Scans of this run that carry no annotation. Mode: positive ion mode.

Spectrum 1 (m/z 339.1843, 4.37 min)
(339.1844 999)|(337.1696 34)|(329.1692 21)|(321.1777 27)|(157.0795 26)|(137.0737 22)|(136.0378 26)|(135.0955 30)|(133.0782 29)|(131.0610 28)|(126.0083 21)|(119.0604 29)|(117.0457 22)|(107.0585 22).

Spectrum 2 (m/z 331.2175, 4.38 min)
(197.1147 703)|(183.0980 785)|(169.0816 652)|(159.0968 665)|(157.0805 999)|(155.0644 671)|(147.0960 759)|(145.0800 946)|(143.0637 725)|(133.0788 817)|(131.0628 686)|(119.0613 954)|(107.0595 811)|(105.0440 889).

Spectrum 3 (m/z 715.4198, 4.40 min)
(401.2200 84)|(401.1577 37)|(400.2115 252)|(399.2080 999)|(397.1926 72)|(383.1764 22)|(382.2000 22)|(381.1973 100)|(341.1637 28)|(340.1881 50)|(339.1842 227)|(321.1731 82).

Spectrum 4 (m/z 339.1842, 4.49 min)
(339.1840 999)|(329.1703 24)|(321.1732 25)|(311.1589 25)|(159.0959 24)|(159.0125 21)|(157.0799 22)|(155.0623 21)|(133.0788 28)|(131.0608 24)|(119.0628 20)|(117.0462 20)|(107.0606 23)|(105.0441 20).

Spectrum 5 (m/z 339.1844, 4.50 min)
(339.1848 999)|(329.1725 31)|(311.1596 18)|(199.0484 21)|(157.0815 22)|(147.0960 24)|(145.0794 35)|(141.0017 26)|(133.0780 26)|(131.0627 33)|(119.0618 29)|(105.0421 35)|(93.0428 29)|(91.0257 19).

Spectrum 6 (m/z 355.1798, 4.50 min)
(355.1801 999)|(353.1643 120)|(329.1704 14)|(311.1600 11)|(157.0795 5).

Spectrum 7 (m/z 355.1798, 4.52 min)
(355.1797 999)|(353.1645 177)|(329.1689 15)|(311.1574 8)|(157.0805 6)|(145.0809 7)|(131.0625 5)|(119.0616 7)|(105.0445 12).

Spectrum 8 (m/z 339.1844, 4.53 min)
(339.1847 999)|(321.1727 28)|(311.1554 20)|(199.1325 24)|(181.1033 25)|(169.0790 18)|(159.0961 20)|(157.0798 31)|(145.0804 26)|(144.0693 17)|(119.0603 24)|(107.0597 18)|(105.0431 25)|(91.0269 21).

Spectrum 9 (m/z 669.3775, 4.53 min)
(357.1911 30)|(356.1835 164)|(355.1801 924)|(354.1680 217)|(353.1644 999)|(341.2001 32)|(339.1844 86).

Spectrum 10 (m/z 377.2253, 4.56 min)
(339.1853 639)|(299.1901 999)|(211.1318 383)|(185.1149 400)|(183.0991 412)|(173.1140 376)|(159.0968 493)|(157.0813 409)|(145.0793 406)|(143.0646 365)|(133.0785 603)|(131.0634 384)|(121.0770 497)|(105.0439 382).

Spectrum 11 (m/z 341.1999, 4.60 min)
(341.2005 999)|(339.1850 260)|(323.1874 18)|(181.1050 37)|(171.0998 16)|(169.0818 18)|(161.0757 18)|(159.0972 30)|(147.0972 17)|(145.0802 31)|(133.0776 28)|(119.0628 20)|(107.0596 32)|(105.0435 30).

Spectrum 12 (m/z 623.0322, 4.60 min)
(623.0319 999)|(558.0151 252)|(541.0065 91)|(540.0046 807)|(477.9855 299)|(475.9901 178)|(457.9779 51)|(455.9828 140)|(415.9670 102)|(413.9721 116)|(393.9643 151)|(351.9508 67)|(331.9442 83)|(289.9320 45).

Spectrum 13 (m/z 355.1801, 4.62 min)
(355.1790 999)|(209.1161 376)|(195.0996 342)|(181.0820 410)|(171.0972 292)|(169.0819 282)|(167.0664 264)|(157.0816 336)|(155.0646 327)|(145.0794 256)|(133.0787 380)|(131.0629 485)|(117.0455 257)|(105.0440 258).

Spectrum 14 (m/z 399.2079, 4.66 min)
(399.2076 999)|(397.1936 144)|(373.1627 32)|(356.1832 27)|(341.1980 40)|(340.1872 142)|(339.1839 634)|(337.1679 60)|(159.0963 35)|(147.0953 24)|(145.0783 24)|(133.0780 33)|(131.0622 30)|(105.0442 35).

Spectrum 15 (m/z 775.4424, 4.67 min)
(458.2188 56)|(457.2149 88)|(447.2325 57)|(446.2555 54)|(445.2517 214)|(443.2333 101)|(403.1721 71)|(401.2199 93)|(400.2108 200)|(399.2078 999)|(398.1960 113)|(397.1915 495)|(355.1809 121)|(339.1847 171).

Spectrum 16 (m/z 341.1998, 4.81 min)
(341.1996 999)|(339.1832 84)|(325.2065 29)|(323.1872 21)|(173.1128 16)|(161.0787 13)|(157.0791 17)|(145.0798 15)|(143.0634 23)|(135.0949 13)|(133.0791 17)|(119.0612 19)|(105.0432 28)|(95.0579 17).

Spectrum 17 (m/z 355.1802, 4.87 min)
(355.1795 999)|(353.1608 17)|(197.1154 21)|(169.0831 16)|(159.0956 16)|(157.0813 18)|(147.0943 17)|(145.0786 17)|(143.0634 23)|(141.0015 16)|(137.0373 18)|(131.0614 21)|(119.0615 22)|(105.0435 18).

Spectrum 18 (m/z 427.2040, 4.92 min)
(427.2035 715)|(385.1891 26)|(371.2129 63)|(369.1929 77)|(368.1831 198)|(367.1809 999)|(267.1625 22)|(239.1653 28)|(211.1334 27)|(203.0881 34)|(155.0647 24)|(147.0956 22)|(133.0779 26)|(131.0614 24).

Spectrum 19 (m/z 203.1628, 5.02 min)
(203.1635 334)|(161.1129 168)|(147.0955 999)|(133.0783 400)|(121.0769 149)|(119.0612 600)|(109.0759 294)|(107.0596 409)|(105.0438 832)|(95.0587 349)|(93.0428 336)|(91.0269 512)|(81.0414 249)|(79.0253 173).

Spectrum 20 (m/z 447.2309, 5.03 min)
(447.2308 999)|(445.2500 157)|(389.1921 176)|(387.2477 54)|(387.2093 59)|(385.2277 248)|(372.1850 104)|(371.1809 738)|(359.1806 55)|(343.1894 119)|(331.1856 63)|(325.2034 53)|(159.0959 60)|(147.0972 58).

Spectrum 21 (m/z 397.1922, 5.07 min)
(397.1921 999)|(395.1747 13)|(355.1787 10)|(339.1819 29)|(338.1724 78)|(337.1684 367)|(327.2198 17)|(293.1780 13)|(159.0979 8)|(135.0945 8).

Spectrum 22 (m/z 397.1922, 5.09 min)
(397.1922 999)|(355.1809 21)|(339.1848 85)|(338.1723 69)|(337.1690 330)|(327.2205 51)|(213.1120 12)|(161.1129 13)|(159.0957 14)|(157.0799 12)|(147.0959 14)|(145.0795 15)|(119.0603 24)|(105.0443 13).

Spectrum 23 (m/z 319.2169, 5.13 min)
(199.1304 578)|(171.0970 577)|(163.0921 582)|(161.0760 546)|(159.0967 897)|(157.0803 633)|(147.0954 772)|(145.0802 999)|(143.0635 803)|(133.0780 909)|(131.0620 720)|(119.0612 839)|(107.0599 651)|(105.0442 724).

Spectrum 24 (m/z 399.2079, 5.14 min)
(399.2079 999)|(397.1903 122)|(341.1977 30)|(340.1875 37)|(339.1845 229)|(338.1714 11)|(337.1695 36)|(183.0965 12)|(135.0946 10)|(121.0772 11)|(119.0613 10)|(116.0455 13)|(115.0615 77)|(105.0435 11).

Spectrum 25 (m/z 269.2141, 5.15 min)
(269.2133 999)|(213.1472 825)|(199.1310 686)|(185.1143 805)|(173.1133 682)|(171.0991 820)|(159.0967 617)|(157.0812 925)|(147.0953 685)|(145.0794 863)|(143.0641 484)|(131.0625 534)|(119.0616 816)|(105.0446 718).

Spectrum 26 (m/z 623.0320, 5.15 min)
(623.0312 999)|(558.0151 257)|(541.0084 86)|(540.0042 776)|(477.9859 300)|(475.9895 167)|(457.9793 45)|(455.9827 149)|(415.9675 118)|(413.9717 104)|(393.9639 171)|(351.9517 68)|(331.9454 87)|(289.9319 45).

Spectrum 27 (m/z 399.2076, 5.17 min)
(399.2058 273)|(397.1924 999)|(339.1822 58)|(338.1735 48)|(337.1678 258)|(115.0617 50).

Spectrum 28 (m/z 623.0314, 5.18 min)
(623.0320 999)|(558.0154 224)|(541.0072 82)|(540.0042 772)|(477.9868 302)|(475.9891 166)|(457.9785 47)|(455.9839 131)|(415.9673 95)|(413.9704 112)|(393.9642 160)|(351.9510 48)|(331.9440 71)|(289.9320 47).

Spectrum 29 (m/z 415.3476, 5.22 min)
(415.3460 85)|(399.3212 59)|(398.3220 130)|(397.3346 100)|(380.3125 97)|(379.3241 110)|(361.3132 74)|(355.2153 66)|(158.0605 88)|(141.0438 77)|(133.0763 93)|(116.0462 394)|(115.0619 999)|(70.0344 211).

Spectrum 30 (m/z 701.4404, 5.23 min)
(699.3880 24)|(400.2105 56)|(399.2079 305)|(398.1944 50)|(397.1921 187)|(387.2082 30)|(385.2267 20)|(371.2112 22)|(369.1971 29)|(341.2002 77)|(339.1845 20)|(337.1696 88)|(328.2238 206)|(327.2204 999).

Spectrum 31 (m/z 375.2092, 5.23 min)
(373.2256 669)|(285.1737 677)|(267.1621 999)|(211.1322 835)|(183.0993 700)|(171.0980 866)|(169.0829 689)|(159.0964 818)|(157.0818 676)|(145.0795 723)|(135.0942 671)|(119.0618 598)|(107.0593 694)|(105.0438 683).

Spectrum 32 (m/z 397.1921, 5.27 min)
(397.1924 373)|(339.1813 75)|(338.1711 160)|(337.1686 999)|(185.1135 27)|(171.0979 29)|(163.0556 79)|(147.0592 38)|(145.0803 28)|(135.0575 102)|(119.0602 68)|(117.0450 45)|(107.0605 48)|(91.0268 36).

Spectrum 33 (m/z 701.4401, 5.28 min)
(699.3932 32)|(400.2115 35)|(399.2068 184)|(398.1946 100)|(397.1920 400)|(387.2085 35)|(385.1912 29)|(339.1821 25)|(338.1720 69)|(337.1688 391)|(329.2258 30)|(328.2237 218)|(327.2201 999)|(325.2046 42).

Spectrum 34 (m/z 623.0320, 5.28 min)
(623.0319 999)|(558.0144 259)|(541.0063 94)|(540.0047 805)|(477.9865 297)|(475.9907 166)|(457.9770 46)|(455.9830 161)|(415.9673 116)|(413.9716 121)|(393.9647 168)|(351.9521 56)|(331.9447 94)|(289.9316 50).

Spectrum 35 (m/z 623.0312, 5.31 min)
(623.0320 999)|(558.0154 218)|(541.0091 84)|(540.0042 787)|(477.9861 289)|(475.9893 160)|(457.9784 43)|(455.9827 135)|(415.9674 99)|(413.9713 100)|(393.9644 154)|(351.9516 55)|(331.9431 97)|(289.9322 41).

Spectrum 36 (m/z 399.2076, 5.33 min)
(399.2069 999)|(397.1915 305)|(357.1977 10)|(341.1970 20)|(340.1888 32)|(339.1839 210)|(338.1743 29)|(337.1683 110)|(197.1158 13)|(185.1134 12)|(169.0818 10)|(145.0795 17)|(119.0607 11)|(107.0606 11).

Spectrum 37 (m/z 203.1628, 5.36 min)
(203.1628 104)|(161.1123 172)|(147.0953 608)|(145.0799 243)|(133.0784 444)|(131.0627 204)|(121.0767 106)|(119.0611 571)|(117.0456 128)|(107.0603 149)|(105.0441 999)|(95.0591 132)|(93.0428 130)|(91.0268 305).

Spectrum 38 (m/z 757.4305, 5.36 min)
(401.2144 37)|(400.2113 258)|(399.2079 999)|(398.1960 42)|(397.1927 175)|(396.1988 32)|(395.1918 22)|(385.2280 64)|(382.2001 87)|(381.1971 329)|(339.1850 29).

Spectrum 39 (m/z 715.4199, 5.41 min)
(715.4208 73)|(401.2162 39)|(400.2116 242)|(399.2083 999)|(397.1924 24)|(355.1802 31)|(340.1878 60)|(339.1844 250)|(338.1726 72)|(337.1690 321).

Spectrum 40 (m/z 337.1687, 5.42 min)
(337.1691 999)|(133.0786 9)|(119.0609 6).

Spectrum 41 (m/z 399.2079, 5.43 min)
(399.2079 999)|(397.1908 30)|(371.1465 11)|(357.1928 8)|(341.1928 14)|(340.1881 54)|(339.1840 256)|(338.1710 13)|(337.1689 43)|(157.0803 8)|(147.0974 8)|(133.0778 8)|(107.0603 8)|(105.0447 10).

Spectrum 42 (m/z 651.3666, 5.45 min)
(339.1834 118)|(338.1720 213)|(337.1689 999).

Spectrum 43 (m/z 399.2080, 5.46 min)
(399.2078 999)|(397.1929 38)|(341.1950 16)|(340.1889 51)|(339.1852 233)|(338.1732 11)|(337.1654 29)|(295.1916 7)|(147.0949 9)|(145.0809 9)|(133.0782 14)|(123.0941 8)|(105.0442 9)|(93.0433 8).

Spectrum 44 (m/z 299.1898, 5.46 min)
(299.1901 488)|(253.1819 573)|(197.1146 779)|(183.0993 780)|(171.0969 705)|(169.0819 649)|(159.0978 699)|(157.0807 732)|(145.0801 999)|(143.0641 725)|(133.0780 555)|(131.0632 748)|(119.0613 587)|(107.0597 573).

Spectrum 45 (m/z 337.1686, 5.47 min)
(337.1683 999)|(223.1324 20)|(173.1157 17)|(159.0983 28)|(157.0822 33)|(145.0802 33)|(143.0651 37)|(133.0783 26)|(131.0623 24)|(119.0621 32)|(117.0445 21)|(109.0753 23)|(107.0602 20)|(93.0407 29).

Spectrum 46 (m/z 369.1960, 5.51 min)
(369.1959 999)|(367.1794 46)|(349.2657 91)|(331.2528 33)|(303.2582 37)|(293.2011 29)|(181.1057 30)|(179.1242 119)|(159.0963 29)|(145.0800 29)|(133.0781 46)|(123.0571 43)|(121.0768 24)|(107.0595 25).

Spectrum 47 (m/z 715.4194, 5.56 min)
(715.4205 999)|(400.2106 58)|(399.2086 250)|(381.1967 105)|(359.2129 61)|(355.1800 148)|(300.1937 54)|(299.1901 280)|(281.1788 126)|(254.1858 56)|(253.1823 296)|(197.1155 76)|(159.0965 65)|(145.0801 67).

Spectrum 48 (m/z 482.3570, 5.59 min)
(482.3566 440)|(301.1255 31)|(294.1170 32)|(257.0865 21)|(189.0861 26)|(185.0583 54)|(184.0553 872)|(180.0784 28)|(166.0437 34)|(124.9762 230)|(105.0838 52)|(104.0811 999)|(98.9539 24)|(86.0680 139).

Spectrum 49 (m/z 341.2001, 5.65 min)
(341.1996 756)|(339.1842 999)|(240.2551 24).

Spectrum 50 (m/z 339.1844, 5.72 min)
(339.1843 999)|(285.1361 11)|(253.1803 6)|(225.1127 30)|(197.1159 5)|(159.0972 10)|(155.0652 8)|(147.0953 6)|(145.0810 6)|(135.0963 8)|(133.0792 6)|(131.0624 8)|(105.0439 6)|(93.0425 6).

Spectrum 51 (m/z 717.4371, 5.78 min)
(715.4198 214)|(399.2085 50)|(382.2002 39)|(381.1968 165)|(359.2125 140)|(358.1995 224)|(357.1960 999)|(321.1736 37)|(300.1938 50)|(299.1899 217)|(281.1783 96)|(253.1820 139)|(183.0986 38)|(147.0957 39).

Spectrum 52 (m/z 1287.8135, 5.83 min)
(658.4133 36)|(657.4087 150)|(656.4020 419)|(655.3980 999).

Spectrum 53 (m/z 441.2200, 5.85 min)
(441.2183 31)|(383.2028 31)|(382.2001 241)|(381.1965 999)|(322.1773 31)|(321.1739 146)|(159.0966 21)|(147.0950 36)|(135.0940 26)|(119.0613 27).

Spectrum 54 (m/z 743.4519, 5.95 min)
(385.2198 37)|(384.2162 257)|(383.2126 999)|(381.1967 47)|(324.1925 42)|(323.1889 185).

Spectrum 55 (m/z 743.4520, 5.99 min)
(385.2199 40)|(384.2160 264)|(383.2126 999)|(382.2008 25)|(381.1971 101)|(324.1925 44)|(323.1890 190).

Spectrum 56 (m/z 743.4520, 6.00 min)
(385.2195 37)|(384.2161 265)|(383.2126 999)|(381.1967 35)|(324.1923 52)|(323.1888 222).

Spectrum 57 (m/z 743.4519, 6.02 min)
(385.2209 43)|(384.2160 261)|(383.2125 999)|(381.1968 42)|(324.1922 56)|(323.1889 238).

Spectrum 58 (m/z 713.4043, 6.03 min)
(713.4039 667)|(399.2016 45)|(398.1961 248)|(397.1923 999)|(383.2134 21)|(355.2159 50)|(355.1799 55)|(353.1996 30)|(340.1881 22)|(339.1842 99)|(337.1679 28).

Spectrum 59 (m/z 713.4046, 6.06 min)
(713.4045 801)|(399.2050 81)|(398.1959 252)|(397.1920 999)|(383.2139 76)|(381.1965 41)|(356.2196 82)|(355.2165 379)|(355.1805 130)|(354.2039 46)|(353.2012 153)|(340.1883 37)|(339.1855 143)|(337.1696 38).

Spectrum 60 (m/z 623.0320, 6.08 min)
(623.0327 999)|(558.0154 247)|(541.0073 94)|(540.0044 789)|(477.9859 301)|(475.9902 153)|(457.9788 55)|(455.9846 146)|(415.9678 92)|(413.9711 106)|(393.9643 155)|(351.9520 64)|(331.9454 80)|(289.9326 56).

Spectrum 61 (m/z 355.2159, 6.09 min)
(355.2165 999)|(353.1994 135)|(183.0969 23)|(169.0816 21)|(159.0977 23)|(157.0794 16)|(147.0970 21)|(143.0614 18)|(135.0938 18)|(133.0778 23)|(131.0625 27)|(119.0611 25)|(105.0440 19)|(95.0576 21).

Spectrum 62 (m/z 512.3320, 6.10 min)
(426.3005 100)|(425.2972 321)|(407.2863 114)|(402.2549 254)|(327.3162 345)|(185.9980 198)|(173.0023 398)|(154.9896 742)|(106.0243 347)|(98.9576 999)|(88.0112 489)|(85.0731 245)|(75.0144 270)|(71.0552 104).

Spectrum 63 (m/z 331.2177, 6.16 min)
(272.1971 176)|(271.1936 999)|(254.1858 124)|(253.1818 686)|(211.1323 98)|(199.1313 150)|(197.1156 291)|(183.0985 165)|(159.0967 471)|(157.0808 117)|(147.0957 168)|(145.0796 266)|(143.0638 119)|(131.0628 94).

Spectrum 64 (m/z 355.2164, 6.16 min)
(355.2166 999)|(353.2003 298)|(285.1367 254)|(281.1769 132)|(243.1253 190)|(225.1119 873)|(197.1159 208)|(197.0797 154)|(183.0988 195)|(181.0829 137)|(173.1135 119)|(169.0819 108)|(157.0806 162)|(155.0649 156).

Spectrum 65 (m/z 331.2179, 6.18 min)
(272.1969 170)|(271.1934 999)|(253.1821 764)|(211.1320 163)|(199.1315 182)|(197.1154 381)|(183.0988 241)|(169.0819 156)|(159.0968 615)|(157.0807 222)|(147.0955 237)|(145.0797 367)|(143.0638 159)|(131.0624 156).

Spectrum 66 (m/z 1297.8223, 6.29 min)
(655.3969 46)|(633.4067 90)|(632.4031 447)|(631.3997 999)|(615.3959 46)|(614.3925 202)|(613.3889 476)|(603.4046 64)|(596.3817 46)|(595.3782 109)|(586.3965 72)|(585.3937 170)|(567.3830 75)|(333.1965 39).

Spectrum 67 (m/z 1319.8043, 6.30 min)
(674.4086 42)|(673.4033 151)|(672.3972 439)|(671.3933 999)|(670.3814 39)|(669.3793 105)|(668.8877 26)|(668.3826 33)|(355.1815 33).

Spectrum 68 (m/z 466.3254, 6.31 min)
(466.3256 86)|(448.3139 54)|(392.2855 60)|(313.3196 58)|(312.3164 255)|(295.3083 240)|(294.3049 999)|(154.9897 55).

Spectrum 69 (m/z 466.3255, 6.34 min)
(466.3236 76)|(464.2321 308)|(463.2381 104)|(448.3137 50)|(392.2851 81)|(313.3187 67)|(312.3165 264)|(296.3092 24)|(295.3081 256)|(294.3048 999)|(154.9897 67).

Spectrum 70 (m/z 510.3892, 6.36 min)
(510.3893 584)|(185.0589 50)|(184.0554 805)|(166.0432 45)|(124.9764 224)|(105.0846 61)|(104.0811 999)|(86.0683 125).

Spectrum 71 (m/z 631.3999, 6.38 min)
(631.3983 999)|(615.4004 498)|(614.3918 533)|(613.3875 941)|(585.3939 849)|(353.2004 467)|(299.1914 726)|(281.1778 487)|(269.1405 471)|(159.0952 453)|(149.0744 498)|(147.0953 502)|(133.0796 576)|(109.0762 587).

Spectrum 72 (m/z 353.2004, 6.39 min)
(353.2007 999)|(315.1533 16)|(204.0914 5)|(203.0826 6)|(194.0773 11)|(171.0986 7)|(159.0978 7)|(123.0562 6)|(119.0611 7).

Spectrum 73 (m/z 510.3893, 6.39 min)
(510.3889 662)|(508.3742 44)|(185.0590 53)|(184.0554 847)|(181.0077 20)|(166.0428 41)|(124.9760 217)|(105.0842 67)|(104.0811 999)|(86.0685 110).

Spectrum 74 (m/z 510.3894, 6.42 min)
(510.3886 619)|(508.3730 49)|(185.0578 35)|(184.0552 759)|(166.0425 31)|(124.9763 205)|(105.0845 64)|(104.0810 999)|(86.0680 113).

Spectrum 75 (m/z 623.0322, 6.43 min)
(623.0316 999)|(558.0154 227)|(541.0072 92)|(540.0046 835)|(477.9858 275)|(475.9904 157)|(457.9784 40)|(455.9823 142)|(415.9675 88)|(413.9714 89)|(393.9639 152)|(351.9509 62)|(331.9442 70)|(289.9320 38).

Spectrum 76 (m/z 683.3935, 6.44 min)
(683.3936 999)|(666.3876 5)|(665.3841 13)|(655.3979 6)|(639.4025 10)|(380.2247 5)|(368.1845 24)|(367.1807 97)|(354.2048 23)|(353.2010 100)|(340.1884 10)|(339.1849 42).

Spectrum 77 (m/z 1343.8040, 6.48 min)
(685.4003 108)|(684.3962 447)|(683.3929 999)|(671.3934 30)|(655.3969 32).

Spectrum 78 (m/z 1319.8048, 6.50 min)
(685.3990 42)|(684.3967 150)|(683.3930 254)|(674.4046 23)|(673.4010 112)|(672.3959 450)|(671.3925 999)|(669.3792 26)|(661.4099 20)|(657.4113 43)|(656.4012 37)|(655.3984 54).

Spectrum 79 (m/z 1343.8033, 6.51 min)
(685.3995 118)|(684.3969 432)|(683.3933 999).

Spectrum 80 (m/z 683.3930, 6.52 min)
(683.3930 999)|(665.3830 13)|(655.3964 9)|(639.4045 9)|(369.1900 10)|(368.1843 66)|(367.1809 299)|(355.2169 46)|(353.2019 11)|(340.1886 21)|(339.1848 92).

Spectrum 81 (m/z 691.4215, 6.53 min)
(691.4210 145)|(689.4083 206)|(688.3964 145)|(613.3902 112)|(469.3202 108)|(468.8187 355)|(468.3176 673)|(403.2975 130)|(402.7958 446)|(402.2937 999)|(373.2509 85)|(336.7722 297)|(336.2707 678)|(253.1443 88).

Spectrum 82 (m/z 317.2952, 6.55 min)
(199.1318 621)|(159.0973 731)|(157.0813 704)|(147.0949 841)|(145.0790 865)|(143.0637 606)|(133.0785 971)|(131.0629 711)|(119.0615 940)|(107.0599 716)|(105.0440 999)|(93.0280 719)|(85.0732 659)|(75.0144 701).

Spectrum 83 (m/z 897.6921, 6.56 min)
(471.3251 26)|(395.3105 44)|(319.3024 21)|(318.2987 199)|(317.2953 999)|(299.2834 49)|(141.1417 31)|(133.0271 36)|(93.0274 257)|(85.0732 24)|(75.0143 69).

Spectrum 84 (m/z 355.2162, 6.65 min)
(355.2159 999)|(353.2003 40)|(311.3388 215)|(310.3372 953)|(183.0981 35)|(171.0992 40)|(145.0798 59)|(133.0781 50)|(131.0624 92)|(119.0616 44)|(117.0459 42)|(105.0446 42)|(93.0420 42)|(91.0267 43).

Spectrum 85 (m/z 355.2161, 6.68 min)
(355.2166 999)|(353.1989 61)|(311.3412 212)|(310.3367 897)|(173.1114 30)|(171.0963 31)|(161.0770 31)|(145.0834 35)|(143.0628 27)|(133.0787 35)|(131.0625 127)|(121.0779 45)|(107.0609 36)|(105.0439 34).

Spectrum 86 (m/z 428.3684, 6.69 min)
(428.3683 979)|(370.2955 42)|(369.2923 193)|(267.2560 46)|(144.0801 146)|(86.0035 41)|(85.0001 999).

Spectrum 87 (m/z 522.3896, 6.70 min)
(522.3886 999)|(241.0876 28)|(240.0854 318)|(224.0908 26)|(185.0586 75)|(184.0556 920)|(181.0076 223)|(166.0433 65)|(124.9761 340)|(105.0842 45)|(104.0810 761)|(86.0685 125).

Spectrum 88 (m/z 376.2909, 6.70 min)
(333.2849 31)|(332.2810 275)|(331.2867 203)|(330.2834 999)|(295.3085 88)|(294.3048 435)|(179.1249 21)|(91.9986 35)|(84.0524 45).

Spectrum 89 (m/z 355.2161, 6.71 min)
(355.2162 999)|(353.1982 117)|(311.3383 130)|(310.3369 763)|(183.1003 67)|(157.0792 104)|(145.0796 162)|(143.0631 77)|(133.0793 93)|(131.0633 213)|(117.0459 113)|(109.0746 75)|(105.0439 124)|(95.0580 80).

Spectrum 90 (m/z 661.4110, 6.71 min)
(659.4288 999)|(658.4154 792)|(643.4031 253)|(626.3930 101)|(625.3905 170)|(355.2158 145)|(355.1790 142)|(343.2111 119)|(341.1983 132)|(339.1833 140)|(327.1870 106)|(299.1903 114)|(179.0884 445)|(151.0898 102).

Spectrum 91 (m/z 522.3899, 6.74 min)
(522.3900 883)|(520.3514 41)|(520.2628 50)|(519.2566 81)|(240.0851 334)|(185.0579 83)|(184.0553 999)|(181.0080 254)|(166.0416 68)|(124.9763 297)|(105.0844 45)|(104.0807 888)|(98.9573 37)|(86.0680 165).

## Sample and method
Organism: Sarcophyton glaucum
Acquired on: maXis
Study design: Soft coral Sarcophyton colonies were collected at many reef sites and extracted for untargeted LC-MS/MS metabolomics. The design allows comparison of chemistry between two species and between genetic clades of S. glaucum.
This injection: method: C18 reverse phase, ESI positive, maXis; latitude and longitude as deposited: 7.18 N, 134.36 E; extract: dichloromethane-methanol (1:1); genotype: clade F; material: soft coral tissue, dried
Title: Sarcophyton coral samples from Palau
Tags: coral
Accession: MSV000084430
